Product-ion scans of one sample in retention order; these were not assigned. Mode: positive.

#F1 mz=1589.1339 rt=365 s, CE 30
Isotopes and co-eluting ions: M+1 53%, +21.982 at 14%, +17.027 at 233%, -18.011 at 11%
819.5676 100
818.5685 87
793.5507 54
792.5578 65
678.5495 36
630.5521 41
304.2200 39
184.0738 52
164.0086 75
120.9663 66

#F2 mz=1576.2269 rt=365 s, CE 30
1576.2332 7
788.6165 17
184.0734 100
124.9999 6
86.0964 12

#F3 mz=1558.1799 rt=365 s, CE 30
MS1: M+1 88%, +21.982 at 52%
788.6177 16
304.2262 4
184.0735 100
86.0964 6

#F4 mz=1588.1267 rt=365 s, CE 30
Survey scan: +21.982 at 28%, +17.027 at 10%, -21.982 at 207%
818.5676 86
792.5478 52
677.5474 43
651.5377 37
629.5476 23
304.2318 15
304.1911 11
184.0737 100
164.0084 48
120.9664 39

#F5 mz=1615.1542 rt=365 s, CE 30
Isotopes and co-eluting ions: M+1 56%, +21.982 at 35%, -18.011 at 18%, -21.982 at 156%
819.5620 76
818.5691 100
710.9921 19
678.5485 28
677.5415 54
656.5607 24
304.2020 59
184.0733 47
164.0078 68
120.9660 54

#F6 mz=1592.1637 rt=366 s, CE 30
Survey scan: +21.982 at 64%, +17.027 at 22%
655.5662 100
304.2060 15
184.0737 13
95.0855 5

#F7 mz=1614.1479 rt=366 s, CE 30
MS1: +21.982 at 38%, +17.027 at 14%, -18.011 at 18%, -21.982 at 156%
1287.6097 8
818.5659 100
677.5424 30
655.5607 37
463.1622 8
304.2099 39
196.8232 9
184.0730 26
164.0081 36
120.9659 33

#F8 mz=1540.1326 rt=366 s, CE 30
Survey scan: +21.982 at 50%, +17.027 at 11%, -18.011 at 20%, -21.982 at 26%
1460.3848 4
713.3500 5
713.2276 6
638.7079 5
629.5502 100
341.3057 28
304.2007 21
184.0728 21
120.9663 4
93.0693 5

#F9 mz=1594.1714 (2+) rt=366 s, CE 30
2203.0344 13
840.5585 18
711.0496 15
667.7153 14
657.5613 42
656.5651 98
655.5613 52
389.1564 13
304.2209 46
184.0735 100

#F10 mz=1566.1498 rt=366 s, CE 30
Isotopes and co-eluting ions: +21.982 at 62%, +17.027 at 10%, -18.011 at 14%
713.5152 5
655.5653 100
629.5510 59
341.3040 16
304.2027 17
184.0739 11
109.1005 4
95.0857 12
85.1016 5
81.0699 5

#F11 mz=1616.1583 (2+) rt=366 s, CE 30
1910.2030 23
1510.4109 24
958.2639 23
840.5492 29
830.3145 21
819.5710 43
711.0037 26
455.2411 21
304.2110 100
184.0737 37

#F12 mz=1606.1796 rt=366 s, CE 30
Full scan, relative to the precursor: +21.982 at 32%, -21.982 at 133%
836.6191 49
814.5251 30
810.5960 100
751.5172 25
653.5499 11
627.5331 36
304.2213 33
184.0738 31
146.9821 58
86.0965 35

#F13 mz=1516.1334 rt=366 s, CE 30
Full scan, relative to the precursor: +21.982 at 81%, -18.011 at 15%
712.3789 5
655.5660 100
579.5325 76
304.2305 8
304.1918 11
184.0741 17
95.0857 5
91.0543 5
83.0853 5
71.0857 5

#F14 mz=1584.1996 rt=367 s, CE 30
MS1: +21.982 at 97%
814.5121 31
788.6166 7
765.5203 5
712.9423 6
663.3216 4
304.2189 24
184.0734 100
146.9819 5
86.0968 6

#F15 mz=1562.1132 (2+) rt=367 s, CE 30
2779.0935 22
841.5510 58
840.5415 19
792.5524 100
765.5233 25
651.5262 24
541.0605 19
304.2155 87
184.0726 33
164.0087 19

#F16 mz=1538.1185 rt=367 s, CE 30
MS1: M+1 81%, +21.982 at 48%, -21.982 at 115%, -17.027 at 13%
818.5667 100
742.5369 22
712.4932 15
677.5465 46
579.5325 49
513.9670 12
304.2124 62
229.7845 11
164.0078 42
120.9662 67

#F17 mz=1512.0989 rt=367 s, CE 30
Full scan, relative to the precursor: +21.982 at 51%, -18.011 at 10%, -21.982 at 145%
1212.2511 11
792.5505 100
742.5322 66
711.0101 16
651.5306 54
579.5320 11
304.2002 32
244.4327 11
164.0084 61
120.9661 19

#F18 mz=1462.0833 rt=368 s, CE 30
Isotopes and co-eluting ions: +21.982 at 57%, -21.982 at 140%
742.5347 100
699.4901 17
601.5162 21
579.5305 19
304.2030 14
164.0081 50
120.9659 37

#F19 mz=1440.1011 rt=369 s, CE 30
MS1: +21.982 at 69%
579.5338 100
304.2007 10
95.0856 5

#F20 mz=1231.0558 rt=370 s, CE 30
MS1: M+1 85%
710.8120 4
665.5125 90
588.5319 100
304.2078 17

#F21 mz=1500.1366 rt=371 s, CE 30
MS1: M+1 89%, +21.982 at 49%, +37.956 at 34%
605.5512 100
392.2925 6
391.3215 29
364.2602 15
363.2899 18
304.2184 13
95.0857 7
93.0700 4
83.0857 5
81.0698 11

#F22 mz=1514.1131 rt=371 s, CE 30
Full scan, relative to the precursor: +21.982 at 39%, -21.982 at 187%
768.5507 100
725.5089 13
627.5325 25
605.5490 20
304.2065 8
164.0081 35
120.9662 25

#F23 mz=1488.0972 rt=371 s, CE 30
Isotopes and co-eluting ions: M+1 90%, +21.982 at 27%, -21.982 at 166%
1481.9148 11
768.5482 100
742.5430 69
699.4997 13
627.5275 22
601.5162 18
304.2122 64
164.0084 87
120.9662 73
99.8619 10

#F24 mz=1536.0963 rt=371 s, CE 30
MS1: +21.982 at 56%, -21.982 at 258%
790.5318 100
506.2604 5
441.2375 7
304.2070 7
185.9909 6
184.0734 21
167.9795 10

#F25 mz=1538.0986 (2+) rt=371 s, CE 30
792.5350 62
791.5347 100
790.5312 49
768.5390 8
710.9775 6
304.1982 23
292.4754 6
184.0735 6
172.3867 6
167.9796 9

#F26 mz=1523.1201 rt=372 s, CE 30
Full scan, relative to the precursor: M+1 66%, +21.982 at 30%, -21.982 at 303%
777.5630 76
776.5545 70
769.5517 66
768.5528 95
628.5357 15
627.5330 30
605.5448 15
304.1971 34
164.0081 100
120.9660 94

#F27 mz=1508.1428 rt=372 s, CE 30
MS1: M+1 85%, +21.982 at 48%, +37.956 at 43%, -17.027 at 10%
754.5612 10
588.0540 9
391.3211 100
364.2607 42
363.2881 37
304.2029 51
266.2832 10
184.0738 55
93.0696 10
81.0700 17

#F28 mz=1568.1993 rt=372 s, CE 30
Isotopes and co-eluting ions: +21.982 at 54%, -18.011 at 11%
843.9126 6
822.6362 22
780.5143 7
710.9801 7
304.2057 27
251.0694 7
184.0734 100
178.5670 6
172.1771 7

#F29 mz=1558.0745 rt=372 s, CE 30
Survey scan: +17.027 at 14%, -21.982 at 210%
791.5344 94
790.5289 98
714.2635 17
714.1425 15
571.7304 14
441.2365 14
304.2147 100
185.9904 17
184.0735 26
167.9797 50

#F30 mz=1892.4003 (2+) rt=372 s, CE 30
790.5400 25
776.5544 19
769.5541 59
768.5522 100
627.5314 23
606.5507 20
605.5518 53
304.2101 24
164.0085 63
120.9660 34

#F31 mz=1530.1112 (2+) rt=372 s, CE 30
791.5326 26
790.5310 100
776.5592 86
768.5468 51
733.5146 29
711.0338 17
605.5475 56
304.2238 33
184.0727 18
164.0085 49

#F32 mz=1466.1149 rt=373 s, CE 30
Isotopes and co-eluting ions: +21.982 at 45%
1411.6827 21
712.5104 25
605.5463 99
579.5309 100
489.0066 20
304.2191 85
304.1838 17

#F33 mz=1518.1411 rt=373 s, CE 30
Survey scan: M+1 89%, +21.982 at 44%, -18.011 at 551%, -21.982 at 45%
768.5468 21
631.5657 100
605.5488 94
304.2078 31
164.0082 21
120.9662 9
109.1013 9
95.0854 15
83.0856 9
81.0700 10

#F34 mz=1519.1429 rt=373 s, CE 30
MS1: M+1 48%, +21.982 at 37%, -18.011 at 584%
769.5474 29
768.5466 44
632.5683 93
631.5658 86
606.5522 66
605.5544 100
304.2271 25
164.0081 30
120.9658 31
95.0857 18

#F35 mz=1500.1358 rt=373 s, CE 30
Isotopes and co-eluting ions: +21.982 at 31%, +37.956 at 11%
613.5500 6
605.5501 100
391.3208 44
364.2610 17
109.1012 9
97.1011 6
95.0856 16
93.0701 6
83.0854 7
81.0699 13

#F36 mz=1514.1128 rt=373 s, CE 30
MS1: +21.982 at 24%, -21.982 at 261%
768.5511 100
725.5071 16
627.5322 32
605.5511 21
164.0083 42
120.9661 32

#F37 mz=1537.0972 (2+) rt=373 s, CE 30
791.5363 99
790.5326 100
506.2605 12
441.2374 12
304.2127 11
185.9905 4
167.9794 16

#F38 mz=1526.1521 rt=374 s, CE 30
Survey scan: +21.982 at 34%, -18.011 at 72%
790.5307 36
768.5394 23
631.5683 54
605.5511 100
417.3360 25
391.3195 44
364.2598 23
304.2104 39
164.0090 13
81.0699 13

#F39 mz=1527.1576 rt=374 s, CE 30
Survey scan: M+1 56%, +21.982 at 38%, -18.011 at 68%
768.5415 20
632.5611 31
631.5620 31
606.5479 64
605.5415 100
391.3204 32
364.2621 24
304.2156 75
95.0858 22
81.0698 31

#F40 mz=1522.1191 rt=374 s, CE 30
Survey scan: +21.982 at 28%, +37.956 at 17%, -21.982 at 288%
777.5517 63
776.5526 72
769.5502 58
768.5485 81
725.5132 14
627.5287 30
605.5493 22
304.1996 29
164.0084 100
120.9661 76

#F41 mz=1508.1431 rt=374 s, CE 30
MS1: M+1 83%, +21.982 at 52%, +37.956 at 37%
1143.5287 13
760.1927 14
391.3189 100
364.2622 28
304.2127 74
228.6662 11
184.0740 28
168.6391 12
141.4420 14
95.0856 13

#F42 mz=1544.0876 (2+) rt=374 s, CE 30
2049.1943 4
798.5308 38
790.5343 100
790.3809 4
768.5559 4
304.2343 4
304.1989 11
184.0735 8
167.9800 6
120.9662 4

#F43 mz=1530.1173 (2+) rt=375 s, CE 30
2796.3967 15
791.5366 21
790.5258 55
776.5489 61
733.5041 17
643.5640 25
605.5464 24
530.4231 16
304.2145 100
184.0748 15

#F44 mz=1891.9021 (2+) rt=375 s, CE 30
3772.6694 11
790.5330 15
769.5516 30
768.5484 100
627.5318 13
605.5523 32
385.5467 10
304.2000 32
164.0084 14
120.9660 29

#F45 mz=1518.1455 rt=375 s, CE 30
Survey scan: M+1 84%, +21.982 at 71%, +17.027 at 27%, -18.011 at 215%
711.1842 9
631.5674 100
605.5554 92
304.2086 38
184.0733 12
164.0082 9
109.1013 12
97.1012 17
95.0855 16
81.0699 14

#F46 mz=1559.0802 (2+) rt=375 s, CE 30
1848.2386 9
1559.0774 100
791.5392 75
790.5309 96
506.2599 13
441.2411 10
304.2271 23
304.1910 13
184.0730 13
167.9799 27

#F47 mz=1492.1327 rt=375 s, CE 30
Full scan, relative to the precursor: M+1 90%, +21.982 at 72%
605.5499 100
304.1948 4
184.0737 9
109.1009 5
95.0854 6

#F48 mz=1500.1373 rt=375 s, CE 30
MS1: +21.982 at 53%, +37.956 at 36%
605.5497 100
391.3208 41
364.2607 12
314.2406 7
304.2140 26
184.0737 7
109.1011 10
95.0854 10
83.0859 6
81.0699 9

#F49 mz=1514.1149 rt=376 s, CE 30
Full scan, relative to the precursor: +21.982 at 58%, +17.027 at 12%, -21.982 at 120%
768.5521 100
725.5029 12
627.5291 16
605.5475 15
304.2014 15
164.0083 31
120.9660 24

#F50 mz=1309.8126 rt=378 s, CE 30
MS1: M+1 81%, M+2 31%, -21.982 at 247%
1309.8086 66
1291.7867 13
996.7297 40
834.6633 4
336.0667 100
304.2169 11
132.9872 13

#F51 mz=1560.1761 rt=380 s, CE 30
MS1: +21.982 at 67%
392.2909 31
390.3056 33
389.3055 100
304.2302 13
304.1930 12
294.3146 10
119.0858 9
95.0857 10
93.0701 10
81.0698 14

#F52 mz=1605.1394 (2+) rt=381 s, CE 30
1063.1183 4
825.5571 100
824.5555 87
713.0825 5
636.9919 5
304.1971 15
185.9901 5
167.9793 17
124.9368 5

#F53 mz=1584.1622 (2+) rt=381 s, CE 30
1081.1439 15
804.5759 60
803.5715 100
802.5634 61
760.5331 16
712.7045 16
712.5783 20
304.1999 63
164.0084 54
120.9661 52

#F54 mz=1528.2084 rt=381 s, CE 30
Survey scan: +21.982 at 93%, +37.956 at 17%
749.6221 7
748.6170 13
304.2117 16
185.0775 6
184.0735 100
86.0967 5

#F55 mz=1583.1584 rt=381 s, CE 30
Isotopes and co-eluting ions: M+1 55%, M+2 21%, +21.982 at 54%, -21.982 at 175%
803.5759 86
802.5713 100
760.5261 30
759.5294 33
662.5547 8
661.5538 10
304.1964 28
164.0089 52
120.9662 39
81.0696 9

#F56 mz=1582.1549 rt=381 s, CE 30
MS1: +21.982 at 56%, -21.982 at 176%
802.5724 100
759.5291 37
712.8839 5
661.5530 6
491.2559 6
307.3007 5
304.2184 17
184.0729 6
164.0085 26
120.9661 29

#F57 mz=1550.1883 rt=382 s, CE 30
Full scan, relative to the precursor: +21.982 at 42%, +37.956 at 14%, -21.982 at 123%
770.6050 100
735.3900 6
711.5289 40
565.5526 7
397.3767 7
304.2065 21
231.9137 6
146.9816 23
86.0964 19
71.0857 7

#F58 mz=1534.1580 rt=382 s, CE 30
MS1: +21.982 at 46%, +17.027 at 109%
1485.2937 17
392.2937 63
389.3040 100
363.2882 30
323.1539 15
304.2211 59
139.6936 16
135.1170 16
93.0695 15
77.2207 14

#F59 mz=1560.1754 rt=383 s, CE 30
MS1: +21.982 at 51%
640.5750 10
639.5687 12
393.2953 10
392.2924 40
390.3091 35
389.3047 100
294.3156 10
95.0854 11
91.0541 10
81.0698 12

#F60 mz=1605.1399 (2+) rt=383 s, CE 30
825.5587 96
824.5536 100
713.5909 4
304.2115 14
185.9898 4
167.9801 19

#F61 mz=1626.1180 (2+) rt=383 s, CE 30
1626.1050 26
824.5536 100
781.5084 5
304.1925 8
185.9908 5
167.9796 20
124.9369 5

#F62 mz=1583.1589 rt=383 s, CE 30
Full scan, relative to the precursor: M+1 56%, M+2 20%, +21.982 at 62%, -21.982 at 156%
803.5751 100
802.5721 100
760.5303 35
759.5266 33
662.5483 8
661.5461 20
491.2449 9
304.2046 37
164.0085 56
120.9660 54

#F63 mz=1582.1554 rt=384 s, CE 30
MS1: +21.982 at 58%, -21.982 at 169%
802.5704 100
759.5266 26
661.5505 8
571.3422 4
532.8424 4
307.2984 5
304.2047 19
164.0086 18
120.9661 22
73.7003 4

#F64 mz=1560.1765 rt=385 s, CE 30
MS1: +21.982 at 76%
746.1893 12
711.0310 13
393.2926 11
392.2910 48
390.3074 46
389.3049 100
304.2311 20
304.1918 23
132.3566 13
121.1019 13

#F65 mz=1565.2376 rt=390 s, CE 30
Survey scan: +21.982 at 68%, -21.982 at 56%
1057.7726 5
1010.4992 5
835.6648 100
776.5958 46
652.5999 69
612.6046 5
304.2286 17
184.0739 14
146.9819 19
86.0965 25

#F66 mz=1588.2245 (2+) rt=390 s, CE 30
1588.2012 53
836.6711 70
835.6630 81
777.5908 52
776.5903 73
653.6039 72
652.5974 100
304.1946 21
146.9819 33
86.0967 38

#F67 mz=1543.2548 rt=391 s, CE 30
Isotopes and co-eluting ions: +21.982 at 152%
813.6848 8
304.2270 7
304.1866 5
184.0735 100
86.0966 4

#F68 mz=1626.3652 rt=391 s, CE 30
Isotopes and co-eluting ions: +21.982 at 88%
814.6912 5
813.6818 5
185.0767 6
184.0734 100
124.9999 6
86.0965 10

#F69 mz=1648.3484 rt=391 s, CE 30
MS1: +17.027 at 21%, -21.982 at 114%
1532.0602 4
836.6683 76
835.6666 76
777.5942 41
776.5926 50
653.6038 67
652.6003 100
304.2035 15
146.9817 40
86.0965 49

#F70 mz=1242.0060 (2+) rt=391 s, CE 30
1649.3046 7
836.6696 42
835.6660 91
777.5958 24
776.5927 64
653.6041 41
652.5992 100
304.2019 9
146.9818 22
86.0965 29

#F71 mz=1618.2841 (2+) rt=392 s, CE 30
836.6642 31
835.6677 77
777.5989 20
776.5927 78
711.0472 8
653.6027 31
652.5977 100
304.2056 31
146.9818 30
86.0966 32

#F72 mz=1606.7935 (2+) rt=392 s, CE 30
836.6678 18
835.6622 56
809.6504 27
776.5890 39
653.5991 20
652.6005 62
304.2354 11
304.1945 19
184.0733 100
86.0964 33

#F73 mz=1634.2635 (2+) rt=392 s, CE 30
836.6700 89
835.6643 100
777.5933 35
776.5997 51
653.6046 44
652.5996 61
304.2118 38
184.0738 22
146.9819 11
86.0965 25

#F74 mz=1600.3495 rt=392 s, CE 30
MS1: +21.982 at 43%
185.0771 6
184.0734 100
125.0000 7
86.0965 11

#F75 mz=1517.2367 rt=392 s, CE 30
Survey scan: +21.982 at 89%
304.2283 5
304.1872 5
184.0735 100

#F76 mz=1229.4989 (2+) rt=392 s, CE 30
836.6656 57
835.6670 100
809.6515 61
777.5976 28
776.5914 64
750.5772 30
653.6031 29
652.6005 79
626.5906 28
86.0965 37

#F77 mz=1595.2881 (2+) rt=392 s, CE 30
2793.4846 6
835.6638 15
777.5819 6
776.5825 19
713.3804 8
653.5984 6
652.5957 21
304.1960 20
184.0733 100
86.0966 18

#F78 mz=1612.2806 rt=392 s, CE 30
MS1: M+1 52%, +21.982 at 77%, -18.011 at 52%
814.6764 6
304.2263 7
184.0734 100
86.0962 9

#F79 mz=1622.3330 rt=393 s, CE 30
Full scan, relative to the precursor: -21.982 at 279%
836.6690 64
835.6660 98
810.6534 63
809.6492 76
776.5930 67
750.5775 62
653.6011 75
652.6007 100
626.5851 78
86.0965 88

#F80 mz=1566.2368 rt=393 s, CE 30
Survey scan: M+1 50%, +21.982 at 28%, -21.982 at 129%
836.6667 100
835.6656 73
777.5953 62
776.5931 61
653.6038 65
652.6004 77
304.2010 16
184.0733 21
146.9811 19
86.0966 28

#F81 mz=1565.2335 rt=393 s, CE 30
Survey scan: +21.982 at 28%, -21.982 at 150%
835.6660 100
776.5918 51
713.4097 4
652.6003 66
304.2126 14
184.0738 15
146.9816 11
86.0963 17

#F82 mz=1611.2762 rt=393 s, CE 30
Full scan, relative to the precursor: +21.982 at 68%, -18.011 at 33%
813.6807 6
304.2116 11
184.0734 100
124.9999 6
86.0962 10

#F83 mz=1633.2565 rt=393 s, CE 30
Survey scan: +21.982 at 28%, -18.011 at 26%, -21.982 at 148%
1471.7354 5
835.6673 100
776.5911 57
652.6008 83
304.2203 20
304.1842 5
299.4311 5
184.0735 32
146.9818 20
86.0963 34

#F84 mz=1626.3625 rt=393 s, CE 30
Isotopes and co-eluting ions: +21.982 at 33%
814.6877 5
813.6843 5
185.0769 5
184.0734 100
124.9999 7
86.0965 11

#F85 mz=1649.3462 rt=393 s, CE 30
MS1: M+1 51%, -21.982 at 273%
1649.3417 12
836.6694 94
835.6663 100
777.5950 43
776.5923 58
653.6030 65
652.5999 85
198.0889 6
146.9819 24
86.0964 34

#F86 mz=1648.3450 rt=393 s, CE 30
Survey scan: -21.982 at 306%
1648.3298 6
835.6664 100
776.5920 56
652.6003 92
198.0887 5
146.9818 14
86.0964 21

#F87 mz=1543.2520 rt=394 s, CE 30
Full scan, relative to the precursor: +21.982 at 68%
813.6824 9
304.2005 6
184.0734 100
86.0964 8

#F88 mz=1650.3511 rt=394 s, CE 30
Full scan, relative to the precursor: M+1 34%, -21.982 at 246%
837.6722 54
836.6715 100
835.6656 57
777.5959 53
776.5946 41
654.6053 37
653.6038 85
652.6013 63
146.9819 25
86.0965 34

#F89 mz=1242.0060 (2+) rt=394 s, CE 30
1648.3333 6
836.6703 48
835.6662 100
777.5981 23
776.5917 62
653.6035 37
652.6007 95
304.2043 11
146.9821 20
86.0964 34

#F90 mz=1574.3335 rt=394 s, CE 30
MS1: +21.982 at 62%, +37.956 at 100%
787.6570 5
185.0773 5
184.0734 100
124.9997 5
86.0965 9

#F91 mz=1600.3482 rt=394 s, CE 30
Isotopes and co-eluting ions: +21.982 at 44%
185.0768 6
184.0734 100
124.9999 7
86.0965 10

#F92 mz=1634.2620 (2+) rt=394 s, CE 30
836.6651 96
835.6678 100
777.5894 39
776.5868 28
653.6005 34
652.6044 45
304.2211 29
184.0732 12
146.9814 11
86.0964 29

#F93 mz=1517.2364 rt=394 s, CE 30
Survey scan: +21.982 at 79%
1306.2185 4
787.6714 5
304.2032 14
184.0734 100
154.3005 4
86.0963 6

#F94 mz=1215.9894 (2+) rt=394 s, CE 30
835.6643 46
810.6512 38
809.6516 100
776.5894 41
750.5754 66
652.6024 48
627.5895 33
626.5844 91
146.9820 34
86.0965 39

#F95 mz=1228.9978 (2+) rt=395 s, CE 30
836.6694 48
835.6650 100
809.6508 52
776.5932 69
750.5779 32
653.6061 41
652.6006 91
626.5818 46
146.9818 36
86.0964 44

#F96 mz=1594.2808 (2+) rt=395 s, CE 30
835.6550 14
810.6464 13
776.5892 17
653.6002 10
652.5922 16
626.5811 14
304.2182 41
184.0733 100
146.9826 11
86.0963 33

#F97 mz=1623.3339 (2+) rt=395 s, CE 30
836.6705 80
835.6670 78
810.6539 79
809.6511 92
776.5927 74
750.5773 84
653.6038 68
652.5993 100
627.5880 68
626.5845 94

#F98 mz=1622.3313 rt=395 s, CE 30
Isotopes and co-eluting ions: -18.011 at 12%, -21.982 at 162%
1622.3420 13
835.6664 100
809.6514 92
776.5910 51
750.5760 49
652.5995 73
626.5840 64
304.1989 10
146.9818 28
86.0965 40

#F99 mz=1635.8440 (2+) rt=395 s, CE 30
836.6633 58
835.6691 98
809.6481 43
776.5886 84
653.6050 22
652.5996 100
626.5815 34
304.2225 45
146.9818 23
86.0965 38

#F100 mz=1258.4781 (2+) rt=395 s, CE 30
836.6708 34
835.6651 71
809.6537 54
777.5920 32
776.5949 79
750.5710 38
653.6001 33
652.6018 100
626.5830 57
146.9818 40

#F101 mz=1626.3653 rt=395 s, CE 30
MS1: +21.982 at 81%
814.6863 5
813.6854 6
185.0774 6
184.0734 100
124.9998 8
86.0964 12

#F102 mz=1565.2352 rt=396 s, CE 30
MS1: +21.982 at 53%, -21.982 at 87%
959.6183 12
835.6662 100
809.6423 45
776.5883 59
652.5978 76
626.5834 38
304.2039 52
184.0741 18
146.9818 14
86.0965 39

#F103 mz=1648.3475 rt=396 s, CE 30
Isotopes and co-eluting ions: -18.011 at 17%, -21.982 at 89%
836.6705 90
835.6667 100
777.5942 34
776.5912 37
653.6016 67
652.6008 86
304.2281 10
304.1913 9
146.9814 31
86.0964 44

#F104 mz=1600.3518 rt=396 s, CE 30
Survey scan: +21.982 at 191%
304.2301 5
304.1931 5
184.0735 100
86.0964 5

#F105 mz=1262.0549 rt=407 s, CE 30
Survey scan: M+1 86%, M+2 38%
1049.7329 4
667.5261 100
617.5096 7
304.2000 9
187.1916 4
111.8920 4
94.1008 4

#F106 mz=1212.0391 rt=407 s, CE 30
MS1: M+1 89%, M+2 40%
617.5117 100
304.1966 7

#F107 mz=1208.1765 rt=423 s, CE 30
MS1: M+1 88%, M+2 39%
615.5795 100

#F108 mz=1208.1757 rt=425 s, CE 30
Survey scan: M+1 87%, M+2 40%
615.5795 100

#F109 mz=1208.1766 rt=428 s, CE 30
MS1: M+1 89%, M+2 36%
615.5798 100
304.2119 7

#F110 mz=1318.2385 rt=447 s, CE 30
670.6105 100

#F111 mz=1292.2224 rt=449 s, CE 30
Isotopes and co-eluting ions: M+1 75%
670.6102 100
644.5945 50
304.2213 8

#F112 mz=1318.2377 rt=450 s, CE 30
670.6108 100

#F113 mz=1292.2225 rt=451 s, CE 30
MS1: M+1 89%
670.6110 100
644.5952 56
304.1919 4

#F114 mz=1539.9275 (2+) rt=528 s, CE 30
1539.9224 100
923.4159 43
899.4202 49
621.1880 17
619.1755 18
597.1932 43
461.2005 19
304.2330 15
304.1915 12
278.9403 19

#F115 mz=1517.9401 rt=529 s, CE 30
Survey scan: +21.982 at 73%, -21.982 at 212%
1517.9456 65
919.4420 35
895.4474 33
599.5038 26
461.2057 28
304.2047 34
296.9509 26
278.9404 100
198.9740 51
81.0701 27

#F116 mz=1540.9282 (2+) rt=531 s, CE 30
1540.9240 100
924.4330 14
923.4123 19
900.4197 19
899.4133 20
711.0420 14
619.1776 17
597.1977 23
304.2119 60
278.9397 20

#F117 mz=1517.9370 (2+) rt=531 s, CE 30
1517.9380 100
901.4209 22
900.4186 32
899.4084 27
895.4436 23
597.1967 26
461.2034 22
296.9511 19
278.9398 49
198.9743 18

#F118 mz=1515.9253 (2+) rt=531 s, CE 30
1515.9241 84
1235.6898 8
1213.7007 8
899.4182 100
797.4777 8
619.1786 25
597.1953 48
461.2031 23
304.2007 9
278.9415 12

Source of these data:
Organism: Homo sapiens
Mass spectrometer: Thermo Q Exactive HF hybrid Orbitrap
Study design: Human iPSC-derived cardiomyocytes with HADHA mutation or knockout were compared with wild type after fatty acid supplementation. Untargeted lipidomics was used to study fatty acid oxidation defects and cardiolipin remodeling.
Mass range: highmz
Material: iPSC-derived cardiomyocytes
Genotype: wild type
Time: 12 days
Method: reversed phase C18, positive mode
Treatment: fatty acid supplementation
Data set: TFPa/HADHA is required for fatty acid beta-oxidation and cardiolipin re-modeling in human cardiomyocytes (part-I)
